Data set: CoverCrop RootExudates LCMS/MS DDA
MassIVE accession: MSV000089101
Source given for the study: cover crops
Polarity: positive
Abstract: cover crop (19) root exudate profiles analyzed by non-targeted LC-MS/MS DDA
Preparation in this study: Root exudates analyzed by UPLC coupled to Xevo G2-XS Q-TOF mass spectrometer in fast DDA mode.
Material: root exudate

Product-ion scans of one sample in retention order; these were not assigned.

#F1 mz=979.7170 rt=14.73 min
Masse 271.194, Int. 58; Masse 560.538, Int. 77; Masse 736.480, Int. 65; Masse 798.104, Int. 100

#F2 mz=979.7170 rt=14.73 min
Masse 207.029, Int. 5; Masse 303.263, Int. 7; Masse 371.844, Int. 7; Masse 372.244, Int. 28; Masse 397.310, Int. 5; Masse 465.181, Int. 6; Masse 590.428, Int. 6; Masse 694.681, Int. 6; Masse 979.712, Int. 100

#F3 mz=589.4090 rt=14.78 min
Masse 160.001, Int. 69; Masse 167.190, Int. 69; Masse 262.253, Int. 69; Masse 281.200, Int. 100; Masse 318.949, Int. 76; Masse 419.248, Int. 69; Masse 522.393, Int. 100; Masse 549.011, Int. 62; Masse 573.148, Int. 62

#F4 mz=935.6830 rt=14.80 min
Masse 113.062, Int. 4; Masse 215.156, Int. 9; Masse 301.066, Int. 4; Masse 614.398, Int. 4; Masse 708.889, Int. 4; Masse 742.806, Int. 5; Masse 859.936, Int. 26; Masse 889.579, Int. 6; Masse 895.661, Int. 5; Masse 935.678, Int. 100

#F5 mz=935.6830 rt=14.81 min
Masse 270.232, Int. 7; Masse 619.427, Int. 9; Masse 658.573, Int. 11; Masse 712.094, Int. 8; Masse 807.891, Int. 6; Masse 818.531, Int. 6; Masse 903.164, Int. 14; Masse 918.169, Int. 6; Masse 927.097, Int. 7; Masse 935.676, Int. 100

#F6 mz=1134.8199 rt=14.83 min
Masse 293.165, Int. 34; Masse 750.829, Int. 32; Masse 786.097, Int. 100; Masse 902.600, Int. 31

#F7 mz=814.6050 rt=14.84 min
Masse 192.934, Int. 60; Masse 192.942, Int. 60; Masse 264.152, Int. 45; Masse 511.005, Int. 100; Masse 619.475, Int. 50; Masse 651.102, Int. 47; Masse 698.558, Int. 55; Masse 775.613, Int. 87

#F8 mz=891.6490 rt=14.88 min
Masse 125.093, Int. 3; Masse 431.063, Int. 3; Masse 490.072, Int. 12; Masse 696.505, Int. 3; Masse 764.516, Int. 3; Masse 765.530, Int. 6; Masse 808.825, Int. 3; Masse 809.102, Int. 4; Masse 851.320, Int. 8; Masse 891.654, Int. 100

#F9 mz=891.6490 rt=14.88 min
Masse 264.184, Int. 3; Masse 517.908, Int. 3; Masse 532.587, Int. 3; Masse 608.472, Int. 9; Masse 648.126, Int. 4; Masse 684.638, Int. 3; Masse 851.746, Int. 3; Masse 874.567, Int. 6; Masse 883.451, Int. 4; Masse 891.651, Int. 100

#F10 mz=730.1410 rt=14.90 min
Masse 195.016, Int. 87; Masse 392.320, Int. 68; Masse 469.403, Int. 47; Masse 518.376, Int. 53; Masse 635.374, Int. 50; Masse 667.699, Int. 53; Masse 672.043, Int. 55; Masse 675.564, Int. 47; Masse 718.429, Int. 50; Masse 730.133, Int. 100

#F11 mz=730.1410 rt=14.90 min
Masse 133.082, Int. 29; Masse 301.096, Int. 27; Masse 307.263, Int. 34; Masse 308.274, Int. 45; Masse 360.213, Int. 27; Masse 456.191, Int. 30; Masse 547.377, Int. 30; Masse 578.841, Int. 37; Masse 713.964, Int. 67; Masse 730.150, Int. 100

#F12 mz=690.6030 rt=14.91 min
Masse 89.061, Int. 34; Masse 90.979, Int. 32; Masse 155.030, Int. 37; Masse 173.084, Int. 34; Masse 259.170, Int. 34; Masse 270.996, Int. 49; Masse 369.384, Int. 30; Masse 577.878, Int. 49; Masse 651.065, Int. 36; Masse 672.119, Int. 100

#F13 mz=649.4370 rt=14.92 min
Masse 221.086, Int. 5; Masse 291.220, Int. 4; Masse 294.848, Int. 5; Masse 307.037, Int. 4; Masse 318.191, Int. 4; Masse 395.847, Int. 6; Masse 467.294, Int. 6; Masse 493.484, Int. 6; Masse 649.439, Int. 100

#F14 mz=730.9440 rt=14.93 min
Masse 307.270, Int. 23; Masse 321.746, Int. 100; Masse 406.305, Int. 29; Masse 531.373, Int. 24; Masse 601.610, Int. 20; Masse 628.655, Int. 23; Masse 644.974, Int. 23; Masse 674.462, Int. 24; Masse 711.796, Int. 23; Masse 718.012, Int. 21

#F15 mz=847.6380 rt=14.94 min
Masse 203.071, Int. 10; Masse 254.057, Int. 9; Masse 280.201, Int. 8; Masse 353.103, Int. 8; Masse 541.382, Int. 8; Masse 591.005, Int. 14; Masse 763.178, Int. 13; Masse 787.043, Int. 12; Masse 802.586, Int. 11; Masse 847.637, Int. 100

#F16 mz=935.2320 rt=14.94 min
Masse 173.117, Int. 43; Masse 261.225, Int. 48; Masse 781.870, Int. 55; Masse 894.992, Int. 100

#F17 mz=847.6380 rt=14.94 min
Masse 271.058, Int. 54; Masse 369.302, Int. 57; Masse 459.771, Int. 60; Masse 509.154, Int. 83; Masse 513.348, Int. 80; Masse 615.996, Int. 51; Masse 696.505, Int. 57; Masse 763.901, Int. 63; Masse 819.586, Int. 100

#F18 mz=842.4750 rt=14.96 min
Masse 289.153, Int. 51; Masse 311.293, Int. 98; Masse 486.393, Int. 44; Masse 649.957, Int. 49; Masse 690.158, Int. 46; Masse 732.973, Int. 49; Masse 740.767, Int. 56; Masse 761.977, Int. 100; Masse 805.655, Int. 46; Masse 834.014, Int. 51

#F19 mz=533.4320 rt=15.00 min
Masse 201.122, Int. 72; Masse 223.022, Int. 72; Masse 291.119, Int. 100; Masse 323.384, Int. 79; Masse 404.229, Int. 90; Masse 432.666, Int. 93; Masse 515.276, Int. 79

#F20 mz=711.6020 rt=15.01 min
Masse 172.106, Int. 42; Masse 228.146, Int. 56; Masse 231.067, Int. 53; Masse 275.110, Int. 51; Masse 280.161, Int. 49; Masse 380.184, Int. 53; Masse 528.931, Int. 53; Masse 601.390, Int. 53; Masse 610.228, Int. 100; Masse 656.204, Int. 67

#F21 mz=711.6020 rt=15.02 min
Masse 195.100, Int. 54; Masse 233.170, Int. 54; Masse 334.745, Int. 89; Masse 427.345, Int. 73; Masse 447.290, Int. 100; Masse 455.267, Int. 65; Masse 483.967, Int. 57; Masse 542.398, Int. 57; Masse 542.856, Int. 51; Masse 671.964, Int. 65

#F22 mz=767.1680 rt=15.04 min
Masse 124.087, Int. 26; Masse 257.113, Int. 37; Masse 282.049, Int. 43; Masse 292.186, Int. 100; Masse 415.778, Int. 50; Masse 545.250, Int. 26; Masse 598.973, Int. 78; Masse 603.602, Int. 37; Masse 727.484, Int. 38; Masse 745.153, Int. 26

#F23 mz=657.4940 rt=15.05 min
Masse 89.069, Int. 100; Masse 223.120, Int. 49; Masse 371.164, Int. 73; Masse 411.128, Int. 61; Masse 427.997, Int. 54; Masse 445.233, Int. 68; Masse 491.270, Int. 61; Masse 596.190, Int. 71; Masse 597.355, Int. 68; Masse 630.428, Int. 51

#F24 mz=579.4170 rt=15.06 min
Masse 88.110, Int. 81; Masse 227.879, Int. 69; Masse 292.118, Int. 85; Masse 302.069, Int. 77; Masse 343.004, Int. 100; Masse 535.214, Int. 92

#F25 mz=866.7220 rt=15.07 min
Masse 231.165, Int. 37; Masse 422.727, Int. 65; Masse 441.927, Int. 44; Masse 549.435, Int. 40; Masse 732.533, Int. 63; Masse 772.619, Int. 56; Masse 789.616, Int. 35; Masse 803.810, Int. 40; Masse 850.726, Int. 48; Masse 866.730, Int. 100

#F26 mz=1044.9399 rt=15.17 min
Masse 529.742, Int. 6; Masse 533.457, Int. 75; Masse 534.460, Int. 100; Masse 535.467, Int. 8; Masse 607.610, Int. 10; Masse 652.523, Int. 6; Masse 743.253, Int. 7; Masse 809.925, Int. 8; Masse 1004.895, Int. 9; Masse 1009.053, Int. 8

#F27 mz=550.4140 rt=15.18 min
Masse 74.098, Int. 48; Masse 267.044, Int. 48; Masse 268.270, Int. 42; Masse 269.200, Int. 60; Masse 291.154, Int. 42; Masse 293.997, Int. 50; Masse 295.070, Int. 100; Masse 311.763, Int. 42; Masse 320.041, Int. 54; Masse 492.495, Int. 66

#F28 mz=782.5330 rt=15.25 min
Masse 100.080, Int. 79; Masse 243.177, Int. 50; Masse 297.285, Int. 79; Masse 325.205, Int. 61; Masse 524.852, Int. 79; Masse 563.242, Int. 53; Masse 708.433, Int. 100; Masse 777.542, Int. 68

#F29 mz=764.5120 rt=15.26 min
Masse 255.066, Int. 3; Masse 314.179, Int. 3; Masse 358.046, Int. 3; Masse 393.242, Int. 3; Masse 468.962, Int. 3; Masse 487.453, Int. 3; Masse 551.510, Int. 3; Masse 633.907, Int. 3; Masse 633.951, Int. 4; Masse 764.521, Int. 100

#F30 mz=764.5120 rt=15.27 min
Masse 101.097, Int. 43; Masse 175.138, Int. 44; Masse 215.157, Int. 41; Masse 359.068, Int. 61; Masse 416.044, Int. 41; Masse 437.830, Int. 36; Masse 440.224, Int. 41; Masse 617.949, Int. 100; Masse 666.574, Int. 81; Masse 685.416, Int. 39
